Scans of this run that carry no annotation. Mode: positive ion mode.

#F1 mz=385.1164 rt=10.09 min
productMz: [163.0605, 281.0512, 181.0711, 299.0617, 149.0448, 297.0456, 237.0794, 147.0657]
height: [100, 24, 19, 16, 10, 5, 5, 2]

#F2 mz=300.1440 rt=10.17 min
productMz: [283.2208, 240.0807, 226.2654, 122.9880, 164.9764, 255.9357, 265.1780, 168.1008, 140.1672, 284.3380, 268.2336, 114.0869, 241.1880, 264.1303, 209.2312, 90.0824, 139.0585, 258.2615]
height: [100, 82, 52, 48, 39, 33, 31, 29, 25, 24, 22, 22, 20, 20, 18, 14, 14, 12]

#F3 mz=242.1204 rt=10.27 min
productMz: [224.1741, 225.2524, 207.1550, 182.1700, 200.0507, 96.0210, 98.0694, 196.1129, 181.1082, 169.0690, 88.0841, 178.0891, 149.1679, 183.0103, 200.9296, 155.0962, 214.2282, 197.2333]
height: [100, 47, 19, 19, 9, 6, 5, 5, 5, 4, 4, 4, 3, 3, 3, 3, 3, 2]

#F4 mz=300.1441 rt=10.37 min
productMz: [282.1937, 283.2003, 235.9937, 106.1209, 265.0280, 123.0793, 254.1107, 126.9950, 114.1342, 259.1411, 127.9983, 258.2480, 251.1031, 281.3009, 255.3034, 168.1840, 156.0829, 241.0103]
height: [100, 71, 28, 24, 22, 18, 17, 13, 12, 12, 11, 10, 10, 9, 8, 6, 6, 6]

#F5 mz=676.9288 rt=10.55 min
productMz: [357.4394, 375.4496, 376.4557, 356.4333]
height: [100, 30, 29, 3]

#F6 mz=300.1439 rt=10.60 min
productMz: [283.1356, 281.9178, 160.0307, 257.2798, 218.2362, 223.1060, 167.1548, 97.1234, 207.0719, 210.1924, 211.2249, 212.1787, 128.0406, 138.0644, 241.3036, 291.9815, 173.9794, 112.0449]
height: [100, 55, 31, 26, 13, 11, 10, 9, 9, 9, 9, 9, 8, 8, 8, 8, 7, 7]

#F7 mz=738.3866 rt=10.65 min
productMz: [520.2785, 302.1112, 548.2524, 219.1745, 229.0992, 580.5812, 249.0524, 353.8704, 173.1749, 334.2197, 412.8406, 401.3908, 246.1458, 94.0356, 166.9255, 100.9163]
height: [100, 98, 45, 40, 14, 7, 7, 7, 6, 6, 6, 5, 5, 5, 5, 5]

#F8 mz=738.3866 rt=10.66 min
productMz: [520.2400, 302.0414, 548.2783, 721.5172, 720.5297, 679.9072, 678.5928, 397.1447, 702.4283, 729.5634, 464.1588, 680.6243, 719.1962, 682.6489, 677.6282, 640.6174, 657.6071, 653.5027]
height: [100, 44, 36, 13, 13, 9, 8, 7, 6, 5, 5, 5, 4, 4, 4, 4, 3, 3]

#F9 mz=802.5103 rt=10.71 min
productMz: [784.5807, 785.5655, 717.5275, 802.5120, 783.6429, 716.6597, 672.5768, 742.7119, 766.2899, 718.3864, 518.2578, 667.3490, 713.6320, 744.6246, 757.6169, 219.1224, 507.2070, 746.5760]
height: [100, 74, 67, 64, 39, 30, 30, 28, 28, 25, 21, 18, 18, 17, 17, 17, 16, 16]

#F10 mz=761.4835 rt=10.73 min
productMz: [219.0300, 744.2739, 688.1038, 202.9905, 631.9800, 743.3311, 575.9633, 742.2366, 520.1748]
height: [100, 15, 11, 7, 7, 5, 4, 2, 2]

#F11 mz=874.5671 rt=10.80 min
productMz: [856.4146, 816.4313, 815.4605, 839.4507, 771.5339, 522.9207, 668.2607, 811.5220, 829.0528, 813.5776, 814.5029, 842.4352, 656.3096, 309.1645, 696.2083, 857.2480, 590.3672, 714.6146]
height: [100, 98, 78, 70, 58, 55, 54, 52, 50, 50, 48, 47, 47, 47, 46, 44, 42, 38]

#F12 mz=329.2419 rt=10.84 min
productMz: [268.2781, 255.1757, 197.0374, 181.0361, 253.1534, 122.9916, 269.2991, 145.0845, 183.0977, 237.2254, 137.0839, 215.8766, 251.0146, 284.3535, 310.3857, 138.0565, 285.2113, 195.1458]
height: [100, 49, 19, 15, 10, 10, 9, 9, 9, 8, 8, 8, 7, 7, 6, 6, 6, 6]

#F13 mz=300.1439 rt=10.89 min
productMz: [282.3332, 283.2529, 265.2752, 240.1326, 245.1619, 272.2460, 238.1923, 142.0666, 206.0903, 284.3107, 132.0171, 167.1814, 151.0352, 223.2352, 258.1818, 258.9373, 255.2741, 269.1110]
height: [100, 50, 50, 48, 36, 30, 18, 17, 16, 15, 14, 13, 13, 11, 11, 11, 9, 8]

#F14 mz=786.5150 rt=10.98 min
productMz: [730.3893, 768.7681, 729.4687, 728.5577, 568.3391, 701.9359, 700.9949, 704.7775, 769.5880, 727.4484, 470.4246, 350.2379, 533.2519, 465.6586, 597.5733, 666.2228, 219.0282, 640.0920]
height: [100, 89, 77, 61, 60, 53, 48, 46, 39, 30, 29, 25, 24, 23, 23, 22, 22, 21]

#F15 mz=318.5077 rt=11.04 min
productMz: [111.0689, 95.0717, 127.0700, 143.1642, 159.0718, 224.2465, 128.1614, 142.1831, 93.0980, 139.1659, 124.1406, 102.0649, 213.2547, 134.1108, 240.2923, 221.1147, 106.1018, 256.2121]
height: [100, 75, 47, 19, 16, 10, 10, 9, 9, 8, 7, 6, 5, 5, 5, 5, 5, 5]

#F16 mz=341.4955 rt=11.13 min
productMz: [323.3430, 325.1060, 209.1439, 267.2633, 281.1736, 183.1526, 249.2955, 284.2851, 241.2495, 253.2411, 257.2966, 129.0121, 324.3269, 255.2541, 137.0492, 280.3515, 300.9482, 299.3349]
height: [100, 69, 58, 56, 39, 37, 29, 27, 27, 25, 24, 21, 21, 20, 19, 18, 17, 17]

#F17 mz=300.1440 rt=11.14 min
productMz: [283.1765, 282.2633, 242.2243, 240.1801, 139.1167, 263.8715, 269.1472, 140.9872, 168.0855, 236.2609, 176.1639, 95.0253, 241.0195, 209.2478, 144.0015, 257.9827, 207.0268, 121.1038]
height: [100, 67, 26, 24, 17, 12, 10, 10, 8, 8, 6, 5, 5, 5, 4, 4, 4, 4]

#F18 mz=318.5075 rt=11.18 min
productMz: [111.0633, 127.0819, 191.1227, 300.2112, 94.1283, 96.1168, 126.1188, 92.0402, 93.0856, 257.2525, 140.1270, 301.1781, 121.0437, 259.1476, 124.1206, 157.1569, 276.9432, 123.0186]
height: [100, 59, 36, 36, 27, 21, 17, 14, 14, 11, 9, 9, 9, 8, 6, 6, 6, 6]

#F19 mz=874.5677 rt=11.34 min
productMz: [800.3795, 524.1301, 770.4614, 552.3560, 857.4075, 789.2537, 856.0225, 468.1396, 801.2809, 503.2118, 814.5318, 219.0731, 799.4417, 790.0324, 630.2944, 738.3598, 744.0701, 812.4130]
height: [100, 71, 52, 27, 25, 23, 22, 16, 15, 15, 14, 13, 11, 8, 7, 6, 6, 6]

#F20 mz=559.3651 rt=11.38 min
productMz: [503.1739, 541.3768, 499.2444, 550.4986, 542.2729, 333.0549, 540.4324, 524.2709, 464.9139, 285.2108, 369.2074, 501.2908, 429.2571, 427.3600, 443.1582, 327.0705, 471.4141, 401.4057]
height: [100, 52, 28, 26, 18, 16, 14, 11, 11, 10, 8, 7, 7, 7, 7, 6, 6, 6]

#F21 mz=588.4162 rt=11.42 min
productMz: [570.3043, 501.1321, 430.2221, 571.3795, 503.1666, 553.3269, 527.8586, 552.4427, 503.9898, 344.1992, 525.1842, 530.4741, 506.4469, 358.2616, 528.5281, 546.1036, 278.9223, 431.1633]
height: [100, 94, 74, 67, 59, 38, 35, 30, 22, 20, 19, 17, 15, 15, 15, 13, 12, 12]

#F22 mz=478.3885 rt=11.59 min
productMz: [460.2728, 391.1714, 461.3660, 405.4029, 343.1047, 404.4323, 443.3120, 418.4705, 419.3302, 417.7443, 421.3353, 393.1587, 446.3611, 420.3890, 357.2579, 432.4402, 431.6731, 442.1175]
height: [100, 70, 61, 21, 21, 20, 19, 19, 17, 17, 16, 16, 12, 12, 10, 10, 9, 9]

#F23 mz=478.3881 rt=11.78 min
productMz: [405.1747, 460.3147, 212.8978, 391.2560, 461.2195, 442.4464, 418.2194, 419.3011, 415.1505, 393.1584, 420.3352, 341.2733, 446.2188, 389.2732, 410.4609, 342.3666, 462.0361, 320.3234]
height: [100, 40, 39, 25, 24, 15, 14, 14, 12, 7, 7, 6, 6, 5, 5, 4, 4, 4]

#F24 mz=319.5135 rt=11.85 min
productMz: [301.2156, 302.2275, 278.8336, 95.1003, 109.0130, 191.0175, 234.9406, 123.0661, 137.0331, 263.2350, 121.0441, 277.1759, 135.0741, 249.3092, 261.2444, 165.0466, 151.1159, 287.2738]
height: [100, 24, 21, 13, 12, 12, 12, 12, 11, 11, 9, 9, 9, 9, 8, 8, 8, 8]

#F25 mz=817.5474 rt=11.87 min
productMz: [632.1825, 576.1721, 688.1852, 219.0918, 575.1603, 630.7935]
height: [100, 99, 16, 10, 4, 4]

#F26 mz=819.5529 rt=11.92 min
productMz: [219.1744, 220.1778, 163.1120, 221.1809, 164.1152, 165.1181, 471.2295]
height: [100, 78, 29, 15, 15, 3, 2]

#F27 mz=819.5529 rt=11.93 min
productMz: [634.2191, 578.1419, 577.1670, 633.2728, 576.1627, 690.2551, 632.2285, 689.2488, 219.0694, 220.0908]
height: [100, 79, 70, 65, 23, 19, 16, 11, 10, 5]

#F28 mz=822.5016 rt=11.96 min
productMz: [604.2264, 386.0562]
height: [100, 38]

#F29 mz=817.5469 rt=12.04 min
productMz: [632.1858, 576.1838, 688.3920, 219.0874, 687.7108, 683.2883, 800.6285, 630.6470, 574.7826]
height: [100, 94, 12, 10, 4, 3, 3, 3, 2]

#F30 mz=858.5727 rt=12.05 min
productMz: [773.5333, 840.3148, 505.2809, 507.2789, 800.3337, 774.2949, 843.4384, 574.6840, 798.5829, 722.9880, 826.4083, 758.4481, 499.1166, 657.1497, 823.0712, 802.6796, 600.5063, 739.2650]
height: [100, 49, 37, 33, 32, 27, 26, 23, 23, 23, 22, 20, 20, 19, 19, 18, 17, 16]

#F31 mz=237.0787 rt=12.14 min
productMz: [219.1051, 104.0747, 218.0076, 159.1086, 201.1526, 191.1165, 180.1413, 163.0192, 195.0194, 176.9745, 124.9237, 220.0818, 171.1457, 123.1459, 209.1754, 108.9849, 179.0658, 172.1026]
height: [100, 42, 18, 14, 13, 12, 9, 9, 9, 8, 8, 8, 8, 7, 7, 7, 6, 6]

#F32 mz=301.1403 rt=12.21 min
productMz: [301.1367, 240.2534, 269.1570, 245.1284, 283.1316, 171.1324, 273.3161, 188.8877, 284.1253, 242.1517, 213.1725, 113.1494, 151.2002, 123.0826, 210.9412, 269.8054, 281.9882]
height: [100, 57, 12, 10, 5, 4, 3, 2, 2, 2, 1, 1, 1, 1, 1, 1, 1]

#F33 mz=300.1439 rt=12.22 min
productMz: [283.1129, 282.1910, 244.2578, 240.0807, 257.2306, 227.0973, 168.0878, 110.0469, 224.2033, 198.8450, 96.0354, 97.0365, 170.9577, 140.0964, 214.8740, 164.2119, 238.2969, 258.1036]
height: [100, 66, 28, 22, 21, 15, 12, 12, 11, 9, 8, 7, 7, 6, 6, 5, 5, 5]

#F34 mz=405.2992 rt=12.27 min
productMz: [247.0100, 99.0451, 141.0507, 289.0500, 85.0677, 148.9514, 265.0809, 307.1854, 113.0439, 275.1906, 261.0026, 127.0038, 387.3323, 386.6855, 279.1396, 345.0762, 388.1844, 369.2213]
height: [100, 70, 57, 40, 36, 32, 30, 26, 17, 17, 15, 14, 13, 4, 4, 4, 3, 3]

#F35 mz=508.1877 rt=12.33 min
productMz: [459.1090, 490.3008, 236.9818, 489.4639, 491.2634, 422.8314, 499.0217, 395.9266, 423.8202, 450.2358, 445.4590, 471.4587, 283.1610, 418.3473, 465.7327, 499.9040, 449.3315, 371.1735]
height: [100, 35, 32, 14, 11, 7, 6, 5, 5, 5, 4, 4, 4, 4, 3, 3, 3, 3]

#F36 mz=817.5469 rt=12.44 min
productMz: [688.4280, 744.3727, 632.1916, 687.7946, 576.1808, 800.5234, 799.5579, 732.5334, 747.0850, 759.2700, 413.2816, 745.3878, 798.7005, 219.1010]
height: [100, 43, 20, 18, 16, 15, 9, 6, 3, 3, 3, 3, 3, 2]

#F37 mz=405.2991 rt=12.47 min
productMz: [247.0621, 289.1807, 141.0591, 99.0304, 148.9730, 85.0705, 307.1945, 265.1212, 261.0458, 387.3900, 127.0715, 275.2108, 113.0918, 386.7840, 71.0896, 388.2818, 347.2574, 293.2000]
height: [100, 71, 67, 67, 48, 29, 22, 13, 12, 12, 8, 7, 5, 4, 3, 3, 3, 2]

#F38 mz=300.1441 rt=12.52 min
productMz: [282.2769, 283.2861, 168.1994, 241.1479, 240.1102, 244.1497, 254.1821, 258.1825, 145.9537, 151.8196, 236.2592, 149.1221, 265.2448, 156.1195, 212.1763, 223.1289, 268.2225, 153.1218]
height: [100, 66, 34, 33, 31, 29, 23, 22, 15, 14, 12, 11, 9, 9, 8, 8, 6, 6]

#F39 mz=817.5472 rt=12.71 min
productMz: [688.2715, 744.3017, 800.5429, 632.2073, 219.1263, 526.1646, 799.6372, 576.3014, 470.2248, 798.7974]
height: [100, 57, 17, 15, 9, 8, 6, 4, 3, 2]

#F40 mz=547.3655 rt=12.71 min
productMz: [210.1856, 227.2122, 284.8704, 306.8524, 133.0856, 386.8154, 493.4965, 467.4876, 92.0642, 305.1374, 470.2021, 239.1404]
height: [100, 32, 16, 14, 6, 6, 6, 5, 5, 5, 5, 4]

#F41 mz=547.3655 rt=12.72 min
productMz: [210.1558, 529.4634, 530.4783, 487.1324, 528.8015, 489.4174, 227.2037, 411.1386, 463.0594, 459.4031, 461.9476, 512.3800, 511.3769, 449.0450, 284.9803, 341.2397, 488.5065, 433.3436]
height: [100, 98, 97, 28, 27, 24, 24, 15, 15, 13, 13, 10, 10, 9, 9, 8, 8, 8]

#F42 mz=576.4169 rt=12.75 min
productMz: [558.3813, 559.3011, 513.0911, 491.0445, 557.4185, 517.2056, 492.0421, 489.4285, 470.2254, 516.1928, 518.3379, 540.0096, 548.5472, 541.1750, 515.4677, 488.7245, 383.2748, 519.1948]
height: [100, 57, 31, 30, 24, 24, 22, 15, 14, 14, 13, 13, 12, 11, 11, 10, 10, 8]

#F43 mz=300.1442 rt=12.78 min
productMz: [283.1786, 282.2280, 255.1422, 254.2316, 240.1039, 214.9792, 225.0996, 136.9275, 189.0560, 245.1125, 141.1475, 107.9466, 219.8864, 182.1894, 239.1523, 183.1532, 98.1130, 159.0905]
height: [100, 70, 52, 50, 25, 23, 18, 17, 13, 12, 11, 11, 9, 9, 9, 9, 7, 7]

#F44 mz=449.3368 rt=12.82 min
productMz: [328.8340, 123.0818, 282.2786, 128.9537, 258.7782, 95.0853, 368.7448, 90.1258, 313.7067, 212.2601, 250.1027]
height: [100, 14, 12, 9, 9, 9, 8, 8, 8, 8, 8]

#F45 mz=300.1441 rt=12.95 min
productMz: [283.0586, 282.2523, 240.1202, 114.0059, 266.1710, 265.3059, 254.0723, 245.0896, 112.0950, 213.1763, 185.0641, 147.9253, 204.9633, 236.0746, 242.1059, 256.0855, 272.3157, 258.0934]
height: [100, 59, 32, 13, 13, 11, 9, 8, 8, 8, 7, 6, 5, 5, 5, 5, 4, 4]

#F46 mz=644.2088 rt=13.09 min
productMz: [595.0223, 447.1603, 357.0107, 373.1052, 371.0924, 626.4623, 356.0702, 372.0625, 355.0919, 593.8768, 459.2448, 627.4059, 609.1378, 222.9720, 608.5084, 446.1350, 445.1370, 595.7313]
height: [100, 27, 24, 23, 18, 11, 11, 10, 10, 9, 9, 9, 7, 5, 5, 5, 4, 4]

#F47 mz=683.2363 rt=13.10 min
productMz: [245.0937, 159.0806, 189.0311, 107.0494, 177.0918, 147.0802, 253.1178, 513.0977, 301.1571, 349.7065, 529.1926, 357.1469, 116.9203, 279.7899, 425.7129, 190.0922, 437.7587, 630.6457]
height: [100, 79, 34, 19, 17, 11, 10, 9, 8, 7, 7, 7, 7, 6, 6, 6, 6, 6]

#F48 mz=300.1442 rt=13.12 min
productMz: [282.1683, 283.3220, 253.9701, 244.1501, 243.1448, 205.0950, 241.1309, 211.1503, 240.2716, 178.9016, 272.1307, 245.2028, 258.2232, 112.0882, 265.1192, 95.0368, 121.1619, 276.7516]
height: [100, 67, 22, 21, 20, 15, 14, 10, 10, 8, 7, 7, 6, 5, 5, 4, 4, 4]

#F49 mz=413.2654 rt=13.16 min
productMz: [413.2601, 301.1396, 395.2375, 302.1820, 353.2316, 171.0638, 209.1758, 188.9947, 283.1552, 339.3188, 223.1583, 325.2742, 396.3011, 328.9086]
height: [100, 40, 8, 2, 2, 2, 2, 2, 1, 1, 1, 1, 1, 1]

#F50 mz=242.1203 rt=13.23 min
productMz: [224.1223, 225.1178, 182.0770, 200.1449, 123.0726, 169.0648, 196.1544, 201.8473, 160.1048, 212.1813, 114.1520, 186.0367, 184.1303, 138.1824, 207.1959, 80.9909, 121.0497, 167.1093]
height: [100, 68, 30, 23, 19, 15, 14, 13, 13, 8, 7, 7, 7, 6, 6, 6, 5, 5]

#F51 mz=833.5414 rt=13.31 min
productMz: [704.2661, 748.0727, 648.2498, 816.4597, 760.2015, 355.0858, 815.2023, 356.1256, 749.0137, 773.4767, 703.3585, 789.5386, 504.0336, 697.2290, 798.8228, 414.4617, 415.1616, 503.0314]
height: [100, 93, 75, 69, 68, 64, 59, 47, 38, 36, 33, 32, 31, 28, 27, 25, 22, 19]

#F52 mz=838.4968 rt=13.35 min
productMz: [601.3119, 561.2247, 600.3089, 620.3457, 382.0751, 805.4562, 782.3799, 588.2737, 270.1362, 764.4077, 820.4311, 370.1384, 602.2831, 402.1486, 810.4798, 241.1486, 544.2897, 781.3527]
height: [100, 80, 45, 25, 23, 23, 16, 16, 13, 13, 13, 9, 9, 6, 5, 5, 5, 4]

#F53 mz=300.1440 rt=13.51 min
productMz: [283.1826, 239.8804, 282.2509, 254.0674, 127.1186, 148.9379, 186.2048, 205.1692, 219.0327, 258.0592, 240.9865, 229.0175, 212.1164, 199.1851, 272.2379, 172.1291, 265.1944, 201.0025]
height: [100, 46, 37, 34, 22, 16, 11, 11, 10, 10, 9, 8, 8, 8, 8, 7, 7, 6]

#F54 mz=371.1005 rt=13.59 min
productMz: [285.0096, 355.0697, 266.9987, 281.0513, 149.0445, 299.0616, 268.9782, 339.0375]
height: [100, 87, 59, 11, 6, 6, 4, 4]

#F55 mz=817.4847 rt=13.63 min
productMz: [282.9225, 535.3661, 557.3464, 575.3519, 547.1069, 264.9532]
height: [100, 33, 30, 5, 3, 2]

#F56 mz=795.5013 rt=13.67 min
productMz: [535.4466, 777.4691, 735.3372, 737.2503, 711.0525, 237.0477, 685.7975, 753.2556, 724.1685, 778.4461, 525.2244, 645.4434, 660.2976, 655.4686, 759.6519, 607.4741, 760.6498, 478.9964]
height: [100, 60, 23, 21, 17, 17, 16, 15, 14, 13, 12, 12, 11, 11, 11, 10, 10, 10]

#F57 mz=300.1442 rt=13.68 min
productMz: [282.2738, 283.2163, 240.1463, 272.0410, 252.2183, 265.2256, 211.2455, 179.0022, 123.0395, 255.2545, 238.9006, 258.8307, 163.1702, 180.8408, 237.2727, 214.1812, 244.2740, 126.9329]
height: [100, 89, 32, 30, 27, 17, 14, 12, 11, 11, 10, 9, 9, 8, 8, 7, 7, 6]

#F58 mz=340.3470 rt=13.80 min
productMz: [323.3341, 305.3307, 322.3086, 304.3416, 303.3352, 255.2191, 227.2064, 270.2961, 284.2604, 256.2981]
height: [100, 49, 15, 9, 4, 3, 3, 2, 2, 2]

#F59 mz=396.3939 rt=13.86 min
productMz: [378.2600, 376.3338, 379.2798, 298.2094, 360.3919, 256.1190, 265.1137, 336.3873, 337.3372, 312.2268, 123.0700, 354.2745, 339.2392, 228.0933, 293.3494, 286.0316, 284.2712, 199.9729]
height: [100, 92, 62, 54, 34, 34, 32, 32, 29, 26, 24, 24, 24, 21, 21, 21, 20, 19]

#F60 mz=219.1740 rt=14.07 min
productMz: [203.0583, 176.9982, 159.1614, 137.0586, 203.9806]
height: [100, 13, 8, 6, 3]

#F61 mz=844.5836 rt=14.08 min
productMz: [788.3439, 826.4597, 784.4954, 787.3179, 506.1996, 626.2634, 730.6893, 808.3883, 275.1221, 799.6375, 427.3161, 502.5616, 654.2766, 758.8602, 430.2747, 809.3041, 522.3629, 644.2350]
height: [100, 44, 23, 20, 16, 15, 13, 13, 12, 12, 10, 10, 10, 10, 9, 9, 9, 8]

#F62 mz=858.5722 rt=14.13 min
productMz: [640.2975, 840.4764, 713.6315, 773.7072, 422.1921, 798.5491, 622.0207, 799.9669, 814.1451, 604.2496, 841.5543, 801.6255, 822.3945, 846.5524, 349.2662, 712.6363, 559.7009, 828.9036]
height: [100, 53, 30, 24, 20, 17, 17, 14, 14, 14, 12, 12, 10, 10, 8, 7, 7, 7]

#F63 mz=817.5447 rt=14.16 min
productMz: [744.3482, 219.1090, 688.2766, 576.1650, 526.1191, 632.2340, 203.0807, 743.1405, 470.1808, 686.8618, 219.9378]
height: [100, 95, 44, 25, 22, 20, 6, 4, 4, 3, 2]

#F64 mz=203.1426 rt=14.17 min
productMz: [175.1067, 142.9671, 145.0381, 185.1082, 157.1803, 130.9241, 161.9356, 187.2273, 143.9065, 123.0737, 135.1159, 109.0713, 174.1409, 188.0873, 147.0084, 85.0714, 119.0246, 203.1409]
height: [100, 43, 22, 15, 14, 13, 11, 8, 7, 6, 6, 6, 6, 6, 6, 5, 5, 5]

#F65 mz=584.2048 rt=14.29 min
productMz: [535.0179, 237.0627, 239.0732, 238.0526, 373.1089, 313.1245, 371.0996]
height: [100, 17, 14, 6, 4, 2, 2]

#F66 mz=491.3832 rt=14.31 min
productMz: [473.2642, 482.8111, 435.1275, 433.2932, 474.2569, 483.4386, 431.3279, 371.3025, 403.1300, 417.2722, 455.3249, 406.0276, 432.1773, 405.2485, 377.1828, 319.1794, 389.3971, 123.0556]
height: [100, 48, 27, 15, 13, 13, 12, 11, 10, 9, 9, 7, 7, 7, 6, 6, 6, 6]

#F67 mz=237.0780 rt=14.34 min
productMz: [219.0803, 104.0159, 123.0644, 191.1611, 105.0438, 159.0821, 195.2086, 209.1673, 109.0899, 179.0425, 97.1278, 201.0139, 160.9865, 172.0613, 165.1528, 167.1634, 181.1266, 180.2078]
height: [100, 46, 14, 14, 8, 8, 7, 5, 5, 5, 4, 3, 3, 3, 3, 3, 2, 2]

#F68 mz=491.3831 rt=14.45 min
productMz: [473.3942, 482.8385, 431.2767, 435.1061, 371.0707, 474.2737, 433.3565, 432.5213, 483.5197, 455.4487, 447.5204, 195.2495, 285.1458, 403.1846, 109.1329, 389.3249, 427.2834, 164.9322]
height: [100, 55, 29, 25, 24, 23, 14, 13, 12, 12, 8, 8, 7, 7, 7, 6, 6, 6]

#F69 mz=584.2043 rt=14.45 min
productMz: [535.0102, 236.9763, 238.9306, 534.1716, 237.9837, 373.0453, 371.0396, 567.3255, 498.9276, 313.1151, 372.1099]
height: [100, 22, 11, 9, 5, 5, 4, 3, 3, 2, 2]

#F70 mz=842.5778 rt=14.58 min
productMz: [757.6602, 756.7993, 824.9155, 806.3762, 723.3018, 736.7745, 833.6354, 707.1002, 744.4348, 560.2271, 783.5181, 733.9504, 502.2483, 802.8899, 597.4453, 656.8954, 536.2921, 687.6272]
height: [100, 54, 49, 44, 27, 26, 23, 21, 20, 20, 19, 18, 17, 16, 16, 16, 16, 16]

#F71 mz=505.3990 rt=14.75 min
productMz: [497.0608, 487.3847, 488.4092, 420.9958, 445.2378, 446.4698, 419.9880, 496.0594, 460.7630, 447.2723, 407.2870, 385.1075, 459.0943, 462.3706, 444.3323, 469.4051, 357.2661, 431.2336]
height: [100, 75, 29, 12, 11, 10, 9, 8, 8, 8, 7, 6, 6, 6, 5, 5, 5, 5]

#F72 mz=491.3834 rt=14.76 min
productMz: [371.1621, 164.9200, 142.9480, 171.1872, 269.2287, 369.4528, 433.4178, 321.9260, 127.8996, 106.8758, 131.0288]
height: [100, 22, 19, 12, 12, 11, 10, 10, 10, 10, 9]

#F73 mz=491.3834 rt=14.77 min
productMz: [473.2518, 482.8152, 431.3461, 474.2872, 433.3803, 371.0402, 483.4237, 455.2713, 449.3384, 403.2282, 405.7260, 377.2716, 435.2367, 305.2625, 391.2242, 404.1813, 165.0185, 251.0052]
height: [100, 31, 17, 16, 15, 14, 11, 11, 8, 8, 7, 7, 6, 5, 5, 5, 5, 5]

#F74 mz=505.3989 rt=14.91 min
productMz: [496.7228, 487.2280, 497.3700, 488.3483, 462.9191, 447.1276, 459.3702, 417.2277, 385.2069, 406.9171, 345.1470, 473.5245, 263.0618, 331.2924, 445.3737, 420.7555, 221.1523, 419.9367]
height: [100, 76, 64, 41, 23, 22, 21, 19, 19, 18, 15, 15, 14, 13, 12, 11, 11, 10]

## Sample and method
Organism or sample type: Homo sapiens
Mass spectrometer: LTQ Velos ETD
Clinical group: undiagnosed disease patient or family member
Material: cerebrospinal fluid
Method: lipidomics LC-MS/MS positive mode
Title: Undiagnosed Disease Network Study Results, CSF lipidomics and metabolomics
